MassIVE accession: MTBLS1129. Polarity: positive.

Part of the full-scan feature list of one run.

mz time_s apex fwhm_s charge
588.311 362 4.0e3 3 1
341.304 363 5.2e3 61 -
472.345 364 4.8e3 3 1
257.975 364 2.9e3 3 -
225.914 364 2.9e3 2 -
289.153 364 2.8e3 2 -
475.278 364 6.0e3 38 -
167.552 364 2.5e3 3 -
239.969 365 8.5e3 8 -
272.933 365 7.5e3 17 -
239.966 365 8.8e3 6 -
468.369 365 2.9e3 3 1
257.979 365 3.4e3 8 -
491.245 366 8.7e3 40 -
330.338 366 1.3e4 3 1
282.907 366 4.2e3 14 -
386.326 367 6.2e3 3 1
235.169 367 8.9e3 3 -
257.975 367 3.0e3 5 -
167.548 367 2.7e3 23 -
508.339 368 1.3e4 4 1
273.646 368 3.0e3 3 -
528.307 368 4.2e3 3 1
313.276 369 1.2e4 4 1
476.278 369 4.1e3 5 1
454.293 369 1.5e4 3 1
313.272 369 1.2e4 4 1
570.354 369 6.9e3 3 1
546.357 370 2.8e3 3 1
286.310 370 1.1e4 3 1
279.233 370 8.4e3 3 -
534.297 370 3.0e3 3 1
580.292 370 1.7e4 3 1
496.567 370 1.1e4 2 -
309.624 370 7.7e3 4 2
268.301 370 5.7e3 4 -
597.281 370 5.4e3 3 1
276.654 370 4.9e3 4 2
462.296 370 4.7e3 4 -
240.099 370 3.7e3 4 -
301.076 370 3.5e3 60 -
564.315 370 2.7e3 4 1
336.218 370 2.6e3 3 -
340.321 371 9.3e3 5 -
301.637 371 3.3e3 3 2
229.139 371 2.7e3 3 -
126.989 372 4.4e3 8 -
246.129 372 3.7e3 3 -
184.985 372 3.6e3 19 -
239.966 373 8.5e3 3 -
61.008 373 5.4e3 178 -
217.104 373 3.8e3 3 -
474.358 373 2.8e3 3 -
257.979 373 3.1e3 3 -
229.142 373 3.0e3 9 -
412.344 373 2.7e3 3 -
282.903 374 3.8e3 9 -
257.975 374 3.0e3 3 -
239.969 374 8.4e3 5 -
332.330 374 4.3e3 3 1
225.911 374 3.5e3 7 -
504.306 375 6.6e3 4 1
303.232 375 5.6e3 4 1
256.954 375 3.2e3 8 -
218.151 375 3.1e3 6 -
796.540 375 1.0e4 3 1
217.107 375 3.6e3 3 -
125.087 375 3.4e3 35 -
229.139 375 2.6e3 3 -
548.294 375 2.5e3 3 -
292.656 375 5.7e3 3 2
398.327 375 2.9e3 4 -
757.470 376 8.0e3 4 -
297.260 376 3.0e3 3 -
329.209 376 5.7e3 4 -
401.288 376 2.7e3 4 -
560.223 376 2.7e3 3 -
316.232 376 2.6e3 5 -
336.310 377 1.1e4 3 -
538.247 377 6.7e3 3 -
151.096 377 6.4e3 3 -
255.631 377 6.3e3 3 2
380.338 377 5.4e3 3 1
490.223 377 4.5e3 3 -
568.336 377 3.4e3 4 1
352.307 377 3.2e3 4 1
691.458 377 3.2e3 3 -
375.203 377 3.1e3 4 1
288.600 377 2.9e3 3 -
560.229 377 2.6e3 2 -
510.216 377 2.6e3 3 -
454.513 377 1.3e4 2 -
449.197 377 1.2e4 3 1
568.342 377 3.3e3 4 -
282.281 377 3.0e3 5 -
433.231 377 2.9e3 3 -
605.308 377 2.9e3 5 -
390.336 377 4.7e3 3 -
555.293 377 3.9e3 6 -
611.248 377 3.0e3 3 1
473.270 377 2.7e3 3 2
729.416 377 2.6e3 4 1
987.567 378 4.8e3 3 1
685.390 378 4.3e3 4 1
486.298 378 3.5e3 3 2
664.726 378 2.9e3 3 -
505.275 378 2.6e3 3 2
586.305 378 7.9e3 4 1
318.119 378 6.6e3 4 -
582.299 378 5.9e3 2 -
647.436 378 5.9e3 4 -
513.261 378 5.5e3 3 2
557.289 378 4.5e3 3 -
664.245 378 4.0e3 4 -
482.738 378 3.2e3 2 2
526.302 379 1.7e4 3 2
564.315 379 1.7e4 4 1
502.347 379 1.7e4 3 1
450.358 379 1.5e4 3 1
991.667 379 1.5e4 2 1
762.980 379 1.3e4 2 2
518.732 379 9.5e3 2 -
524.298 379 7.8e3 3 1
602.273 379 7.5e3 4 -
356.528 379 7.5e3 3 3
177.958 379 7.2e3 4 -
765.979 379 6.0e3 3 2
665.259 379 5.0e3 4 1
595.259 379 5.0e3 3 -
565.785 379 4.7e3 3 1
797.479 379 4.5e3 3 2
493.791 379 3.8e3 4 -
805.465 379 3.8e3 3 2
570.265 379 3.7e3 4 -
498.091 379 3.7e3 2 -
599.440 379 3.6e3 2 -
754.989 379 3.1e3 2 2
648.450 379 2.7e3 2 -
304.609 379 2.7e3 4 -
517.312 379 2.6e3 2 2
301.636 379 1.5e4 4 2
280.170 379 1.1e4 4 -
289.177 379 9.3e3 4 2
557.798 379 8.1e3 3 2
318.618 379 7.7e3 3 -
269.647 379 7.0e3 3 -
258.643 379 4.5e3 3 -
310.631 379 4.3e3 4 -
534.788 379 4.0e3 3 1
297.148 379 3.9e3 4 2
342.338 379 2.8e3 2 -
319.608 379 2.7e3 4 -
522.798 379 2.6e3 3 -
311.620 379 2.6e3 4 2
327.124 379 2.6e3 4 -
184.074 379 1.2e4 3 -
280.174 379 1.1e4 4 -
603.410 379 8.3e3 4 -
620.690 379 6.7e3 3 -
641.366 379 5.3e3 4 1
374.188 379 4.9e3 4 2
619.263 379 4.6e3 4 -
296.626 379 2.8e3 3 -
277.154 380 1.1e4 5 -
618.246 380 6.1e3 3 -
475.216 380 5.6e3 3 -
445.373 380 4.8e3 2 -
559.383 380 1.3e4 4 -
528.318 380 8.1e3 3 2
240.102 380 2.9e3 5 -
576.655 381 1.1e4 3 -
604.438 381 4.7e3 3 -
299.170 381 3.3e3 5 -
560.407 381 6.2e3 2 -
365.137 381 9.1e3 8 1
553.312 381 7.9e3 3 1
583.373 381 2.6e3 4 -
532.621 381 1.0e4 3 -
399.251 381 9.5e3 4 -
126.993 381 3.0e3 2 -
515.359 382 1.6e4 3 -
337.275 382 4.0e3 5 1
473.265 382 3.8e3 2 -
233.190 382 2.5e3 6 -
488.583 382 5.3e3 3 -
403.356 382 3.6e3 3 -
547.236 382 2.8e3 5 -
516.387 382 8.5e3 3 1
509.287 382 7.2e3 4 1
315.181 382 4.3e3 4 -
437.201 382 3.6e3 6 -
472.360 383 1.2e4 4 1
428.333 383 1.2e4 5 1
272.933 383 5.7e3 8 -
435.811 383 3.1e3 3 -
184.004 383 7.6e3 6 -
465.261 383 6.0e3 5 1
400.705 383 5.9e3 2 -
356.279 383 5.0e3 5 1
405.470 383 4.6e3 3 -
